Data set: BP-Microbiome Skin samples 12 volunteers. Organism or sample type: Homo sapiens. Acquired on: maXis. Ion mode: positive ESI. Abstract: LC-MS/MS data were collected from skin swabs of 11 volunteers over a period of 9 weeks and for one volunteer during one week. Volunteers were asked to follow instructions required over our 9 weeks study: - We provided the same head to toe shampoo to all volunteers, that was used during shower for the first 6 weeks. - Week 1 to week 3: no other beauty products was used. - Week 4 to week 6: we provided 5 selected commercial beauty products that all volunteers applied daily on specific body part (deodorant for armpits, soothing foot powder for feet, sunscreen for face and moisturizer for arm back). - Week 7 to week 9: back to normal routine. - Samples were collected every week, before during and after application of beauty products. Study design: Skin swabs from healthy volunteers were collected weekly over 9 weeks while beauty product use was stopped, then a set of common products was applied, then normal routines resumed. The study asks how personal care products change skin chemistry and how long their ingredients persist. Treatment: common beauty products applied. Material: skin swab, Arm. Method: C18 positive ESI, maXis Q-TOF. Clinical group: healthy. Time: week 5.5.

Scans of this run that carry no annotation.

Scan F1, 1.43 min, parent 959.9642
strong (>30%): 201.045 259.956 396.945 485.031 580.715 640.841 707.741 763.597 840.450 912.885 957.993 959.970
medium (5-30%): 323.987 464.946 552.757 691.949 718.939 832.745

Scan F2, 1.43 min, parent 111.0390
strong (>30%): 87.004 99.010 100.031 108.019

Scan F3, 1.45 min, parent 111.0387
strong (>30%): 87.001 96.009 99.011 99.028 109.037
medium (5-30%): 97.038

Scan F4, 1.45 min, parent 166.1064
strong (>30%): 83.084 120.079 124.090 143.994 148.979 149.080 154.968
medium (5-30%): 131.070

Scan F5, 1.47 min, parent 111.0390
strong (>30%): 79.016 87.001 88.022 92.992 97.029 99.012 100.018 100.033 102.038 111.037
medium (5-30%): 108.880

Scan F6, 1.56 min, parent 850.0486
strong (>30%): 319.935 675.992 808.001 850.041
medium (5-30%): 357.957 432.940 437.947 471.986 523.959 544.979 565.406 655.976 756.702 776.090 808.999 809.804 812.936 815.795

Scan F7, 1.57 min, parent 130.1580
strong (>30%): 88.022 90.948 111.969 130.157
medium (5-30%): 98.008

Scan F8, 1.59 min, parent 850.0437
strong (>30%): 299.937 623.051 693.987 807.997 850.051
medium (5-30%): 216.955 236.962 344.940 431.943 448.051 450.875 595.723 606.842 704.097 716.782 751.069 807.187 822.834

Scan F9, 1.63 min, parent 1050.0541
strong (>30%): 114.110 116.042 129.052 130.064 132.114 577.122 943.994 987.911 1005.991
medium (5-30%): 583.362 632.904 649.921 659.805 789.963 848.937 922.062 944.966 957.000

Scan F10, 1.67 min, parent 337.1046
strong (>30%): 80.945 129.098 140.101 162.056 176.984 181.142 225.106 227.097 239.118 249.106 272.878 290.879 301.119 319.033 319.132 331.216 332.838
medium (5-30%): 194.944

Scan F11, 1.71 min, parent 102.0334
strong (>30%): 88.022 99.529

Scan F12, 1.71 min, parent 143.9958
strong (>30%): 84.959 99.042 116.967

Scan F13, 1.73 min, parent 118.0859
strong (>30%): 116.965 117.428 118.088

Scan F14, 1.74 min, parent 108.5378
strong (>30%): 96.009 98.513
medium (5-30%): 99.533

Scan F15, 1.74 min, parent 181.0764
strong (>30%): 97.964 97.978 113.013 124.057 133.972 139.982 141.955 142.059 157.992 159.969 161.048 165.059 177.980 181.075
medium (5-30%): 81.103 139.829 140.174 161.965

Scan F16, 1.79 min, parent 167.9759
strong (>30%): 121.123 139.986 141.129 144.963 151.095

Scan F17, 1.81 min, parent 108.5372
strong (>30%): 88.508 89.960 97.514 98.510

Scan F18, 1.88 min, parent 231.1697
strong (>30%): 149.937 195.103 197.141 207.057 215.012 231.169
medium (5-30%): 147.069
weak (<5%): 177.043

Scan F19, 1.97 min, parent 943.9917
strong (>30%): 943.989
medium (5-30%): 210.876 298.843 307.942 342.957 361.899 362.012 508.185 562.069 569.227 582.925 637.945 645.994 687.402 705.131 738.008 775.963 911.901

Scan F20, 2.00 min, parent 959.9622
strong (>30%): 293.935 365.968 383.094 396.853 408.839 495.082 513.176 591.137 624.962 666.907 721.826 723.830 773.628 792.748 959.954
medium (5-30%): 662.924 898.402 913.414

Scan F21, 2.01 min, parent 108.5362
strong (>30%): 97.515 98.512
medium (5-30%): 87.003 98.611

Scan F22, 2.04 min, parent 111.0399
strong (>30%): 78.000 86.925 87.003 96.010 97.030 99.012 105.011
medium (5-30%): 87.042 99.920

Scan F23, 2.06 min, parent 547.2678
strong (>30%): 129.102 156.077 223.121 236.155 247.937 263.987 299.149 319.093 339.080 366.900 379.783 407.987 434.148 501.107 527.487 536.221 545.258 545.393

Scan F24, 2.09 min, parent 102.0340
strong (>30%): 99.533

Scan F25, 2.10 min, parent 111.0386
strong (>30%): 98.513
medium (5-30%): 87.003 97.032

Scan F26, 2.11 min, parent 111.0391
strong (>30%): 74.971 79.016 87.003 97.028 99.014
medium (5-30%): 99.918

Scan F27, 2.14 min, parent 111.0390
strong (>30%): 87.004 100.031 108.016
medium (5-30%): 99.006 99.036

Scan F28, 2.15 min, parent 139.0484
strong (>30%): 102.970 102.994 113.960 120.981 121.048 121.099 121.980

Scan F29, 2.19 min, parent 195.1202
strong (>30%): 104.039 133.085 138.064 144.047 151.098 178.131 179.096 195.119
medium (5-30%): 128.849

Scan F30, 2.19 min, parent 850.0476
strong (>30%): 175.991 202.041 236.965 241.102 290.916 325.111 338.246 378.049 390.004 489.986 497.230 524.651 528.044 564.957 675.987 808.006 809.008 850.057

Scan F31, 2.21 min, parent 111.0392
strong (>30%): 87.002 87.501 89.506 96.014 98.511 99.531
medium (5-30%): 90.524

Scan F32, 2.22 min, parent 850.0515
strong (>30%): 370.905 579.178 808.003 850.047
medium (5-30%): 201.121 300.147 301.222 349.995 380.930 402.050 409.945 471.960 501.240 543.959 675.966 688.173 790.992 809.000

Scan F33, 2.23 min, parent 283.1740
strong (>30%): 89.057 99.113 130.112 133.087 137.057 164.107 177.117 198.149 213.139 221.139 246.019 247.055 247.077 247.237 253.119 256.228 264.233 265.145

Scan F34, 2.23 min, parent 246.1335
strong (>30%): 132.030
medium (5-30%): 86.027 115.019 125.095 127.111 136.079 139.103 183.079 201.135 211.138 212.139 231.138 246.135
weak (<5%): 228.191

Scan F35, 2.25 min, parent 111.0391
strong (>30%): 88.525 97.030 97.532 98.510 99.535 100.035
medium (5-30%): 96.211 98.684

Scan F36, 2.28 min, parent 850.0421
strong (>30%): 164.954 227.930 246.952 299.152 369.196 434.111 436.072 501.151 543.957 560.985 605.154 617.155 675.995 676.743 688.601 771.114 808.003 809.018

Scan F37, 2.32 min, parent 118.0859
strong (>30%): 98.937 118.086

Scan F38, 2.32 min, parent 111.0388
strong (>30%): 87.005 88.024 97.026 99.018 100.029

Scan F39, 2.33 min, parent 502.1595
strong (>30%): 145.048 177.101 216.996 219.095 231.120 239.056 242.140 253.126 261.014 270.209 283.149 302.075 317.107 324.163 347.137 466.942 500.266 502.159

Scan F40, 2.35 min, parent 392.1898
strong (>30%): 86.093 127.077 144.101 165.092 167.072 185.161 187.109 188.067 210.077 213.118 214.115 239.087 275.076 290.896 302.109 327.122 377.330 385.147

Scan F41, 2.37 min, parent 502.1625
strong (>30%): 502.161
medium (5-30%): 127.037 133.097 156.082 157.094 169.044 173.131 177.056 209.084 227.058 240.130 268.157 281.126 283.143 301.084 303.088 415.198 473.126

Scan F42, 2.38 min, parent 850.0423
strong (>30%): 449.989 635.131 755.188 808.001
medium (5-30%): 236.097 282.067 295.895 298.087 342.935 371.139 410.682 411.944 434.210 501.158 518.119 534.716 743.185 836.081

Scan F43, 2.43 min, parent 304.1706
strong (>30%): 111.117 113.057 124.015 146.063 159.088 188.068 191.147 196.959 208.111 212.101 225.178 227.115 238.074 285.130 287.146 289.276 293.186 304.167

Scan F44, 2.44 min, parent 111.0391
strong (>30%): 87.005 94.457 96.009 96.508 98.512 108.537
medium (5-30%): 98.708 99.527 101.526 101.586

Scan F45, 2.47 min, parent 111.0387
strong (>30%): 74.976 92.986 96.011 99.012 106.018

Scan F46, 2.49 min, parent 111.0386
strong (>30%): 87.001 88.020 96.005 107.990 111.037
medium (5-30%): 97.005

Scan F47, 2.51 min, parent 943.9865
strong (>30%): 177.090 207.091 291.087 326.996 781.666 807.176 943.992
medium (5-30%): 223.068 461.139 550.180 561.193 621.831 711.210 763.537 796.699 804.219 852.765 926.250

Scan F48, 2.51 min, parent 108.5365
strong (>30%): 97.514 98.008 98.510
medium (5-30%): 91.944

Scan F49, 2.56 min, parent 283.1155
strong (>30%): 97.103 101.058 121.097 164.056 174.098 179.096 187.150 188.032 243.178 248.138 251.084 253.243 265.139 266.143 283.115
medium (5-30%): 141.011 225.124 247.130

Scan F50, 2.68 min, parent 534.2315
strong (>30%): 137.062 159.842 167.070 171.063 235.114 240.115 248.031 271.097 276.123 297.117 309.119 311.115 315.119 369.150 397.071 491.166 493.253 496.791

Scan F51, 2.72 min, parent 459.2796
strong (>30%): 86.097 110.067 133.086 159.064 212.070 244.161 246.131 257.155 264.107 265.125 271.069 279.167 284.939 383.020 397.198 409.181 439.200 459.275

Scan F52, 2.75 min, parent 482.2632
strong (>30%): 184.078 189.124 204.098 215.036 215.144 255.122 265.031 269.167 310.137 319.054 335.080 409.064 431.221 439.246 462.284 463.212 476.267 482.270

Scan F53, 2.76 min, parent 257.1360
strong (>30%): 257.136
medium (5-30%): 107.085 110.072 111.081 113.098 145.101 159.096 169.103 173.068 177.106 221.157 233.049 235.135 236.081 238.016 238.108 239.148 240.951

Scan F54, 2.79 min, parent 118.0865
strong (>30%): 100.077 118.087

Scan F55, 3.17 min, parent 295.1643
strong (>30%): 295.167
medium (5-30%): 95.084 123.025 139.048 139.110 159.054 167.144 170.084 176.023 177.062 209.095 219.083 240.124 249.153 258.864 276.166 278.165 279.017

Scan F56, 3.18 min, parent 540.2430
strong (>30%): 157.074 161.061 163.076 177.092 178.101 181.050 211.095 221.115 228.105 280.757 296.196 331.154 346.175 370.201 387.210 427.131 453.940 499.009

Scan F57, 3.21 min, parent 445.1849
strong (>30%): 258.090 443.187 445.184
medium (5-30%): 110.074 163.034 170.058 189.088 192.077 207.137 243.131 249.034 305.075 349.144 409.213 442.271 442.301 443.135 443.242

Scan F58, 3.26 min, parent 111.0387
strong (>30%): 96.009 97.026 98.031 100.031 109.046

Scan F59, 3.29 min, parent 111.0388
strong (>30%): 92.986 96.007 99.012 111.037

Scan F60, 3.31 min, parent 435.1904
strong (>30%): 139.051 435.189
medium (5-30%): 83.938 107.050 121.042 133.063 134.067 139.101 140.073 142.128 187.103 241.145 281.003 311.108 332.092 368.226 386.972 417.161

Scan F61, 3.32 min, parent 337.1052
strong (>30%): 121.064 126.138 144.099 146.031 165.092 178.094 184.167 185.153 211.136 245.141 249.156 283.157 314.070 324.725 326.080 335.182 335.288 337.102

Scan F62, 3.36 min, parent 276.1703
strong (>30%): 86.093 105.098 117.075 123.027 123.118 133.099 135.037 180.108 213.061 232.184 241.144 243.146 248.091 257.248 259.160 276.169
medium (5-30%): 233.122 239.133

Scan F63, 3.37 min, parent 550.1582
strong (>30%): 136.072 145.082 149.057 183.055 195.097 211.153 221.038 253.094 255.122 284.104 316.078 321.160 337.108 343.086 434.940 488.175 492.070 550.161

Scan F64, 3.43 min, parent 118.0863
strong (>30%): 118.087
medium (5-30%): 107.517

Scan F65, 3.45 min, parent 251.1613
strong (>30%): 114.061 251.160
medium (5-30%): 99.042 101.056 109.062 117.094 141.091 145.103 165.089 169.121 175.075 175.135 189.129 193.197 199.927 217.145 224.939 233.119

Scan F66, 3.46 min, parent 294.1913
strong (>30%): 114.068 161.102 204.132 215.105 231.144 241.182 259.143 260.151 265.054 275.188 277.154 278.154
medium (5-30%): 95.086 121.040 140.118 221.112 234.922 252.168

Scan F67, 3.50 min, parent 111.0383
strong (>30%): 90.526 96.007 96.508 98.513 98.779 99.016 99.531
medium (5-30%): 97.165

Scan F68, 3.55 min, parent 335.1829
strong (>30%): 105.109 129.048 137.055 150.063 153.093 167.075 181.059 197.076 209.107 215.123 220.932 227.137 238.887 271.088 301.208 303.123 333.158 335.187

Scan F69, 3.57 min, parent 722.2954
strong (>30%): 181.050 343.104
medium (5-30%): 121.103 122.943 137.062 140.825 151.037 180.982 182.053 191.103 200.085 219.098 221.071 241.108 315.096 349.166 366.961 652.691

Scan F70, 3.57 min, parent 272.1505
strong (>30%): 117.995 148.066 149.058 150.066 201.073 215.041 248.022 255.157

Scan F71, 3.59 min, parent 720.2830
strong (>30%): 181.050
medium (5-30%): 163.081 175.069 189.089 199.062 276.083 287.133 313.141 331.154 342.758 343.099 388.200 472.923 603.331 645.388 655.231 673.243 689.483

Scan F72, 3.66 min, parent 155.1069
strong (>30%): 81.070 85.032 95.060 95.084 96.088 109.100 119.086 120.029 127.111 137.096 155.109
medium (5-30%): 93.069 99.081

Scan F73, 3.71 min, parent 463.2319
strong (>30%): 107.054 133.068 165.059 173.060 187.114 234.152 245.142 283.169 307.175 307.949 325.076 342.243 343.130 392.189 408.236 431.212 461.198 461.263

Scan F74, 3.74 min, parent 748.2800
strong (>30%): 107.082 132.092 171.099 179.066 199.060 220.188 235.160 313.088 317.185 325.298 333.165 341.100 363.181 407.192 537.215 689.723 713.092 740.639
